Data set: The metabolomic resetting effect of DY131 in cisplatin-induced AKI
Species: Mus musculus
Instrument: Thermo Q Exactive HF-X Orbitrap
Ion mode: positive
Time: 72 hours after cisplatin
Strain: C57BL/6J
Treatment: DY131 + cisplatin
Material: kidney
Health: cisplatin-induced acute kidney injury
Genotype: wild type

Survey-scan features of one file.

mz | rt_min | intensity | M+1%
486.8 | 5.62 | 4.2e5 | -
176.9 | 5.63 | 2.0e7 | 1
94.9 | 5.63 | 7.1e6 | -
96.9 | 5.63 | 1.0e6 | -
286.1 | 5.68 | 1.7e6 | 13
102.1 | 5.68 | 6.4e5 | -
248.1 | 5.71 | 2.3e7 | 12
104.1 | 5.73 | 3.8e6 | -
181.0 | 5.73 | 1.4e6 | -
218.1 | 5.74 | 5.1e6 | 9
120.1 | 5.74 | 4.3e6 | 5
204.1 | 5.76 | 7.6e5 | -
205.1 | 5.82 | 8.3e5 | -
230.1 | 5.84 | 6.8e5 | 8
76.1 | 5.85 | 1.6e6 | 3
151.1 | 5.85 | 9.3e5 | -
85.1 | 5.87 | 3.2e6 | -
160.2 | 5.87 | 8.7e5 | -
245.1 | 5.90 | 3.5e6 | 8
283.1 | 5.90 | 1.1e6 | 9
184.1 | 5.90 | 9.3e5 | 8
201.1 | 5.90 | 5.0e5 | 9
187.1 | 5.93 | 8.3e5 | 8
126.1 | 5.95 | 1.8e6 | -
132.1 | 5.95 | 6.1e5 | 14
109.1 | 5.95 | 4.5e5 | -
130.1 | 5.96 | 5.3e5 | -
129.1 | 6.01 | 4.2e5 | -
110.0 | 6.06 | 1.6e6 | -
198.1 | 6.06 | 5.6e5 | 5
360.2 | 6.08 | 6.1e5 | 18
111.1 | 6.09 | 4.6e5 | -
90.1 | 6.11 | 8.3e6 | 3
260.1 | 6.11 | 1.1e6 | 10
247.1 | 6.12 | 2.2e6 | -
265.1 | 6.12 | 2.0e6 | -
122.1 | 6.12 | 1.1e6 | -
116.1 | 6.12 | 7.4e5 | -
144.0 | 6.12 | 4.4e5 | -
99.1 | 6.12 | 4.3e5 | -
132.1 | 6.15 | 1.6e8 | 4
263.1 | 6.15 | 5.9e6 | -
114.1 | 6.15 | 9.7e5 | -
154.1 | 6.17 | 6.5e7 | 4
176.0 | 6.17 | 4.1e7 | 5
136.0 | 6.17 | 2.2e7 | -
258.0 | 6.17 | 6.5e6 | -
307.1 | 6.17 | 2.4e6 | -
216.0 | 6.17 | 2.1e6 | -
298.0 | 6.17 | 1.6e6 | -
217.1 | 6.17 | 1.5e6 | -
170.0 | 6.17 | 1.4e6 | -
364.0 | 6.17 | 1.3e6 | -
195.1 | 6.17 | 1.1e6 | -
282.0 | 6.17 | 8.5e5 | -
322.0 | 6.17 | 4.6e5 | -
105.0 | 6.18 | 6.6e7 | 2
269.0 | 6.18 | 6.4e7 | 6
187.0 | 6.18 | 5.4e7 | 4
146.0 | 6.18 | 1.3e7 | 3
351.0 | 6.18 | 1.3e7 | -
433.0 | 6.18 | 9.9e6 | 11
227.0 | 6.18 | 8.0e6 | 18
515.0 | 6.18 | 6.3e6 | -
375.0 | 6.18 | 3.9e6 | -
539.0 | 6.18 | 2.7e6 | -
597.0 | 6.18 | 2.7e6 | -
457.0 | 6.18 | 2.7e6 | -
621.0 | 6.18 | 1.9e6 | -
703.0 | 6.18 | 1.3e6 | -
610.0 | 6.18 | 5.6e5 | -
129.0 | 6.20 | 3.0e7 | -
293.0 | 6.20 | 8.5e6 | -
266.1 | 6.20 | 2.2e6 | -
250.9 | 6.20 | 2.1e6 | -
200.1 | 6.20 | 1.4e6 | -
333.0 | 6.20 | 1.2e6 | -
316.9 | 6.20 | 1.1e6 | -
398.9 | 6.20 | 9.2e5 | -
480.9 | 6.20 | 9.2e5 | -
562.9 | 6.20 | 8.7e5 | -
644.9 | 6.20 | 8.3e5 | -
415.0 | 6.20 | 6.9e5 | -
211.0 | 6.20 | 5.7e5 | -
497.0 | 6.20 | 5.6e5 | -
184.1 | 6.21 | 2.5e7 | 7
274.9 | 6.23 | 9.1e5 | -
234.9 | 6.23 | 8.6e5 | -
168.9 | 6.23 | 7.4e5 | -
162.1 | 6.24 | 1.5e8 | 7
102.1 | 6.24 | 6.1e5 | -
103.0 | 6.24 | 4.2e5 | -
261.1 | 6.26 | 5.3e5 | -
120.1 | 6.28 | 2.0e6 | -
118.1 | 6.28 | 2.0e6 | -
204.1 | 6.28 | 7.8e5 | -
132.1 | 6.29 | 1.2e7 | -
125.1 | 6.31 | 4.2e5 | -
144.1 | 6.32 | 1.4e6 | -
407.2 | 6.34 | 4.4e5 | -
362.2 | 6.35 | 7.1e5 | -
129.1 | 6.37 | 3.8e6 | -
117.1 | 6.40 | 2.2e7 | -
99.1 | 6.40 | 2.8e6 | 5
256.1 | 6.42 | 5.2e5 | 14
244.1 | 6.42 | 4.3e5 | -
90.1 | 6.45 | 4.5e6 | 9
123.1 | 6.45 | 2.2e6 | 6
255.1 | 6.45 | 1.1e6 | -
241.1 | 6.48 | 1.7e6 | 7
229.2 | 6.48 | 1.6e6 | 9
148.0 | 6.48 | 1.1e6 | -
263.1 | 6.48 | 9.7e5 | 8
393.2 | 6.49 | 1.5e6 | 19
136.1 | 6.51 | 3.2e6 | 5
217.1 | 6.51 | 9.7e5 | 6
111.1 | 6.51 | 5.4e5 | -
145.0 | 6.51 | 4.4e5 | -
406.1 | 6.51 | 4.3e5 | 16
104.1 | 6.54 | 7.9e6 | 4
86.1 | 6.54 | 2.0e6 | -
87.0 | 6.54 | 1.8e6 | -
314.2 | 6.54 | 1.0e6 | 17
110.1 | 6.56 | 4.7e5 | -
318.2 | 6.57 | 2.0e6 | 19
316.2 | 6.57 | 1.8e6 | 15
360.2 | 6.57 | 1.2e6 | 20
258.1 | 6.57 | 5.9e5 | -
147.1 | 6.59 | 4.5e7 | 5
130.0 | 6.59 | 2.5e7 | 5
84.0 | 6.59 | 4.4e6 | 4
169.1 | 6.59 | 4.3e6 | -
171.1 | 6.59 | 2.5e6 | 8
185.0 | 6.59 | 1.3e6 | -
101.1 | 6.59 | 8.4e5 | -
191.0 | 6.59 | 7.1e5 | 6
244.1 | 6.60 | 1.1e6 | -
261.1 | 6.60 | 1.0e6 | -
283.1 | 6.60 | 1.0e6 | 12
299.1 | 6.60 | 6.5e5 | -
199.0 | 6.62 | 6.3e5 | -
146.1 | 6.63 | 1.9e7 | -
228.1 | 6.63 | 8.5e5 | -
106.0 | 6.65 | 8.2e5 | -
176.1 | 6.66 | 3.5e6 | -
133.1 | 6.68 | 1.5e6 | -
302.2 | 6.68 | 4.9e5 | -
304.2 | 6.70 | 3.7e7 | 14
170.1 | 6.71 | 1.8e6 | -
160.1 | 6.74 | 1.4e8 | 8
258.1 | 6.77 | 3.7e8 | 9
515.2 | 6.77 | 3.1e7 | 18
104.1 | 6.77 | 1.1e7 | 5
184.1 | 6.77 | 4.3e6 | -
772.3 | 6.77 | 2.0e6 | -
125.0 | 6.77 | 1.2e6 | -
794.3 | 6.77 | 9.8e5 | 23
166.0 | 6.77 | 4.1e5 | -
537.2 | 6.79 | 2.9e6 | -
257.0 | 6.79 | 9.1e5 | -
283.0 | 6.79 | 8.1e5 | -
553.2 | 6.79 | 5.4e5 | -
280.1 | 6.80 | 9.6e6 | 9
226.1 | 6.80 | 5.8e6 | 7
296.1 | 6.82 | 3.0e6 | 9
195.1 | 6.82 | 8.0e5 | -
336.1 | 6.82 | 7.9e5 | -
221.0 | 6.82 | 5.3e5 | -
302.2 | 6.83 | 2.3e6 | 15
288.1 | 6.83 | 1.3e6 | 14
189.1 | 6.83 | 1.2e6 | 18
334.2 | 6.85 | 4.1e6 | -
147.1 | 6.85 | 3.1e6 | -
244.1 | 6.85 | 1.3e6 | -
132.1 | 6.85 | 7.5e5 | -
248.1 | 6.88 | 4.4e6 | 10
216.1 | 6.89 | 2.4e7 | 3
332.2 | 6.89 | 3.2e6 | 16
255.1 | 6.89 | 1.8e6 | -
238.0 | 6.89 | 1.4e6 | 5
176.1 | 6.89 | 1.0e6 | -
198.1 | 6.89 | 1.0e6 | -
431.1 | 6.89 | 8.7e5 | -
159.1 | 6.89 | 6.2e5 | -
326.1 | 6.92 | 4.7e5 | -
186.1 | 6.92 | 4.5e5 | -
290.2 | 6.94 | 1.0e8 | 15
148.1 | 6.97 | 1.4e8 | 5
130.0 | 6.97 | 2.7e7 | 5
102.1 | 6.97 | 7.6e6 | -
171.1 | 6.97 | 2.9e6 | -
85.0 | 6.97 | 6.3e5 | -
786.2 | 6.99 | 1.1e6 | 28
154.1 | 6.99 | 8.8e5 | -
170.1 | 7.02 | 7.6e6 | -
262.1 | 7.02 | 1.3e6 | -
378.2 | 7.02 | 5.3e5 | -
276.1 | 7.03 | 2.9e7 | 13
175.1 | 7.03 | 1.5e6 | -
334.2 | 7.05 | 5.6e6 | -
304.2 | 7.05 | 1.1e6 | -
174.1 | 7.06 | 1.6e6 | -
233.1 | 7.06 | 5.3e5 | -
335.2 | 7.08 | 5.5e6 | 10
134.0 | 7.11 | 2.4e6 | 4
176.1 | 7.11 | 1.4e6 | 5
124.1 | 7.14 | 1.2e6 | -
252.1 | 7.14 | 8.7e5 | 11
242.1 | 7.16 | 1.1e7 | 7
219.1 | 7.16 | 1.5e6 | 10
384.1 | 7.16 | 1.3e6 | 17
162.1 | 7.17 | 8.5e6 | 6
222.1 | 7.17 | 2.1e6 | 8
144.1 | 7.17 | 1.9e6 | -
320.2 | 7.17 | 1.6e6 | 13
116.1 | 7.17 | 5.1e5 | -
299.1 | 7.17 | 4.5e5 | 12
306.2 | 7.19 | 2.8e7 | 13
470.0 | 7.20 | 1.4e6 | 14
241.1 | 7.22 | 7.6e5 | -
104.1 | 7.25 | 9.3e5 | -
200.0 | 7.25 | 5.5e5 | 3
156.1 | 7.26 | 5.1e6 | 6
245.1 | 7.26 | 9.0e5 | 15
350.2 | 7.28 | 1.2e7 | 16
261.1 | 7.28 | 2.7e6 | 11
110.1 | 7.29 | 1.1e6 | -
188.1 | 7.37 | 9.1e5 | 6
205.1 | 7.39 | 1.6e7 | 7
229.1 | 7.39 | 2.1e6 | 10
130.0 | 7.39 | 1.4e6 | 6
347.2 | 7.39 | 8.4e5 | -
142.0 | 7.39 | 4.6e5 | -
560.1 | 7.40 | 1.8e6 | 18
182.1 | 7.44 | 5.5e5 | 6
348.1 | 7.50 | 1.4e7 | 10
351.2 | 7.50 | 9.3e5 | 16
136.1 | 7.51 | 3.8e6 | -
347.2 | 7.51 | 1.5e6 | -
333.2 | 7.51 | 6.0e5 | 15
276.1 | 7.53 | 6.9e6 | 10
235.1 | 7.53 | 6.8e5 | 8
241.0 | 7.55 | 3.6e6 | 6
332.1 | 7.55 | 1.2e6 | -
204.1 | 7.56 | 3.5e6 | -
173.0 | 7.56 | 3.3e6 | -
138.1 | 7.56 | 2.0e6 | -
99.0 | 7.56 | 1.8e6 | -
186.1 | 7.56 | 1.7e6 | 7
140.0 | 7.56 | 1.1e6 | -
608.1 | 7.56 | 1.0e6 | 20
144.1 | 7.56 | 7.4e5 | -
261.1 | 7.59 | 4.2e5 | -
664.1 | 7.61 | 1.6e6 | 23
361.1 | 7.61 | 4.7e5 | -
262.1 | 7.67 | 4.3e5 | -
325.0 | 7.69 | 5.2e5 | 5
247.1 | 7.72 | 1.3e7 | 11
345.1 | 7.73 | 3.4e6 | 10
489.1 | 7.73 | 2.8e6 | 16
212.0 | 7.73 | 8.0e5 | -
363.1 | 7.73 | 7.5e5 | -
180.1 | 7.73 | 5.8e5 | -
349.1 | 7.78 | 4.6e6 | 11
358.1 | 7.78 | 9.1e5 | 15
405.0 | 7.78 | 8.8e5 | 9
137.0 | 7.80 | 5.4e6 | 5
697.1 | 7.80 | 4.8e5 | 27
237.1 | 7.84 | 4.4e5 | -
284.1 | 7.87 | 4.7e5 | 11
223.1 | 7.89 | 6.1e5 | -
192.0 | 7.95 | 5.3e5 | 5
324.1 | 7.97 | 7.9e5 | 7
305.1 | 7.97 | 4.5e5 | 13
428.0 | 8.00 | 6.3e5 | 11
234.1 | 8.02 | 5.0e6 | 10
123.1 | 8.02 | 2.3e6 | -
277.1 | 8.05 | 7.2e6 | 10
346.1 | 8.05 | 6.6e5 | 10
142.0 | 8.06 | 1.2e7 | 2
248.1 | 8.06 | 1.2e6 | -
283.0 | 8.06 | 6.9e5 | 7
364.1 | 8.06 | 6.4e5 | -
335.1 | 8.11 | 7.3e5 | 12
223.1 | 8.12 | 1.4e6 | 9
305.1 | 8.12 | 1.0e6 | 13
112.1 | 8.12 | 9.2e5 | -
291.2 | 8.16 | 4.8e5 | -
292.1 | 8.16 | 4.3e5 | -
247.1 | 8.22 | 6.1e6 | -
234.1 | 8.22 | 1.2e6 | -
206.1 | 8.28 | 6.8e5 | -
125.0 | 8.28 | 6.6e5 | -
184.1 | 8.30 | 1.1e8 | 5
367.1 | 8.30 | 2.0e6 | 11
86.1 | 8.30 | 4.3e5 | -
262.0 | 8.31 | 4.3e6 | 5
104.1 | 8.31 | 5.2e5 | 5
258.1 | 8.31 | 4.7e5 | -
286.1 | 8.31 | 4.6e5 | -
338.1 | 8.33 | 5.1e5 | 13
234.1 | 8.48 | 2.3e6 | 10
203.1 | 8.51 | 8.4e5 | 8
234.1 | 8.61 | 1.1e6 | -
242.6 | 8.77 | 2.5e6 | 4
243.1 | 8.77 | 6.1e5 | -
175.1 | 8.83 | 6.7e6 | 6
147.1 | 8.96 | 1.8e6 | -
130.1 | 8.96 | 8.5e5 | 5
189.2 | 9.01 | 4.2e6 | 9
260.2 | 9.03 | 4.2e5 | 12
161.1 | 9.10 | 4.2e5 | -
246.2 | 9.14 | 6.5e6 | 11
184.1 | 9.81 | 4.4e5 | -
181.0 | 9.86 | 4.7e5 | -
226.2 | 9.94 | 7.5e5 | 13
208.2 | 9.94 | 5.0e5 | 26
169.1 | 9.97 | 5.6e5 | -
113.1 | 11.71 | 4.5e5 | -
113.1 | 11.75 | 4.4e5 | -
